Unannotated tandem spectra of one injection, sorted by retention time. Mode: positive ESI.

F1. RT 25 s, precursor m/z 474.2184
86.0973 30
132.1019 100
133.0605 27
133.1050 8
163.0398 14

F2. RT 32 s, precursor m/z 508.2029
120.0809 92
121.0838 10
149.0602 9
166.0865 100
167.0896 11

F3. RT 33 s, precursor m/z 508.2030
120.0803 81
121.0839 8
131.0491 4
149.0598 9
166.0861 100
167.0893 11

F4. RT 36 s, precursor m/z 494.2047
120.0812 100
121.0833 11
131.0522 12
139.0409 6
149.0616 11
163.0423 6
166.0862 76
167.0884 9
177.0572 10
202.1026 7
237.0287 6
242.0990 14
274.0368 8
275.0746 13
292.0465 9
295.0834 6
296.0860 7

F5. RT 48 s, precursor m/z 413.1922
117.0318 5
145.0286 6
150.0913 6
163.0390 100
164.0418 9
167.1188 10
198.1112 7
215.1396 6
234.1122 16
255.0647 11
329.1517 23
330.1513 6
413.1940 6

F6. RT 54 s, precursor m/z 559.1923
146.0600 9
159.0918 3
188.0707 100
189.0740 12
205.0971 30
206.1004 4

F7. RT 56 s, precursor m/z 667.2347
146.0598 8
159.0910 3
188.0707 100
189.0731 12
205.0971 38
206.0993 5
622.0290 7

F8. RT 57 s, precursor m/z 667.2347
146.0601 8
159.0914 3
188.0706 100
189.0741 13
205.0972 40
206.0991 5
622.0287 11

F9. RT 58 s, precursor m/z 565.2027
146.0601 9
159.0916 3
188.0708 100
189.0741 14
205.0972 26
206.1010 4

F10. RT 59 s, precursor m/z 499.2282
146.0602 15
163.0367 4
170.0590 3
188.0704 100
189.0731 12
205.0970 23
206.1007 4

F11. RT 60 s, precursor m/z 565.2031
146.0604 9
159.0911 3
188.0707 100
189.0737 14
205.0971 25
206.0983 4

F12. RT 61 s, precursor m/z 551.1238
135.0441 11
145.0301 6
146.0588 5
163.0388 100
164.0420 9
188.0699 17
189.0728 6
205.0988 4
255.0187 4
273.0241 5
393.0518 5
411.0598 10
417.0691 3
429.0733 21

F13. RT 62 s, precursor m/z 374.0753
117.0311 4
135.0444 21
136.0486 4
140.0455 6
145.0258 12
155.0727 5
161.0118 3
163.0390 100
164.0430 13
170.9932 3
181.0473 3
188.0718 6
199.0616 4
215.0512 5
219.0170 5
231.0182 3
237.0091 4
255.0187 8
273.0289 11
291.0395 3

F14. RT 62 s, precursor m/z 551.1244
135.0445 13
145.0280 7
163.0390 100
164.0436 9
188.0707 26
189.0772 8
190.0767 4
205.0965 6
273.0242 4
341.0500 3
393.0564 5
411.0598 9
417.0714 6
429.0684 12
447.0840 5

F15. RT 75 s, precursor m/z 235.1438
91.0537 4
119.0501 36
120.0514 4
147.0440 100
148.0472 10
149.0233 10
166.9780 4

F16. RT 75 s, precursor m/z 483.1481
147.0759 3
237.0266 3
323.1052 4
337.0868 16
338.0945 3
483.1487 100

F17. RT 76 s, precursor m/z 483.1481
163.0370 5
337.0921 22
338.0966 3
483.1481 100

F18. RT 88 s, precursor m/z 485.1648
163.0368 10
271.0624 10
317.0876 4
485.1646 100

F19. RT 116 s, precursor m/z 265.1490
112.1133 8
117.0337 16
119.0853 5
123.0440 44
124.0474 4
135.0817 4
145.0286 78
146.0328 7
147.0803 3
149.0600 19
165.0544 4
175.0741 3
177.0546 100
178.0583 8
222.1118 16

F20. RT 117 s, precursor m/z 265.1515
112.1123 3
117.0335 19
123.0439 20
145.0283 82
146.0327 7
147.0784 3
149.0594 19
177.0547 100
178.0578 10
222.1125 9

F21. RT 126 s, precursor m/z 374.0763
117.0333 4
135.0444 12
145.0287 10
163.0392 100
164.0421 11
273.0268 5

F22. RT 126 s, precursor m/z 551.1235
135.0427 5
145.0303 4
163.0390 100
164.0424 10
231.0174 4
255.0179 3
273.0301 5
374.0725 4
393.0507 5
405.0726 4
411.0583 15
412.0619 3
429.0711 18

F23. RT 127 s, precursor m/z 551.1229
135.0440 6
145.0288 7
163.0390 100
164.0425 10
249.0301 4
273.0296 8
374.0739 4
387.0602 3
393.0489 4
405.0720 5
411.0603 16
429.0714 18
430.0756 3
447.0804 4

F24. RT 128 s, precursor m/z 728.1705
163.0390 97
164.0422 10
355.1028 23
356.1061 4
374.0770 5
377.0847 100
378.0878 12
585.1122 3

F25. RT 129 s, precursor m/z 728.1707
163.0389 95
164.0422 9
355.1023 24
356.1075 4
374.0765 5
377.0845 100
378.0881 12

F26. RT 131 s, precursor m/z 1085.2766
163.0386 13
374.0766 14
377.0847 100
378.0885 18
551.1232 20
551.6260 12
552.1276 4
747.1466 4

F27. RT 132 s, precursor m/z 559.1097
135.0451 9
145.0302 6
147.0438 15
163.0390 100
164.0423 10
252.9799 4
293.1075 4
302.9893 5
330.9908 6
345.0025 3
378.9903 9
379.9940 4
391.0126 4
409.0216 22
410.0158 5
427.0312 4

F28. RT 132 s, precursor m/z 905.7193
163.0392 100
164.0416 10
374.0769 100
375.0804 11
376.0723 3
383.0839 6
429.0733 7
551.1229 69
551.6246 43
552.1260 15
552.6328 4
567.1023 6
585.1140 19
586.1162 4
603.1240 4
747.1460 33
748.1488 9
749.1483 3

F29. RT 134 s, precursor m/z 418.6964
137.0588 15
163.0394 35
164.0407 6
183.0657 100
222.1145 5
225.0774 16
236.1284 8
254.1419 9
293.1888 9

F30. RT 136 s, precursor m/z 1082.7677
163.0393 23
355.1057 4
374.0768 20
377.0847 100
378.0880 14
551.1241 30
551.6258 15
552.1257 5
747.1453 7

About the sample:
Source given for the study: food metagenome
Instrument: maXis
Preparation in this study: Standard ethanol extraction; C18 reversed-phase UHPLC; Bruker maXis Impact Q-TOF, positive polarity LC-MS/MS.
Method: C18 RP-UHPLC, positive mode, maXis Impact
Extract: ethanol
Dataset: GFOP - Food - Plate12 fruit vegetable
Repository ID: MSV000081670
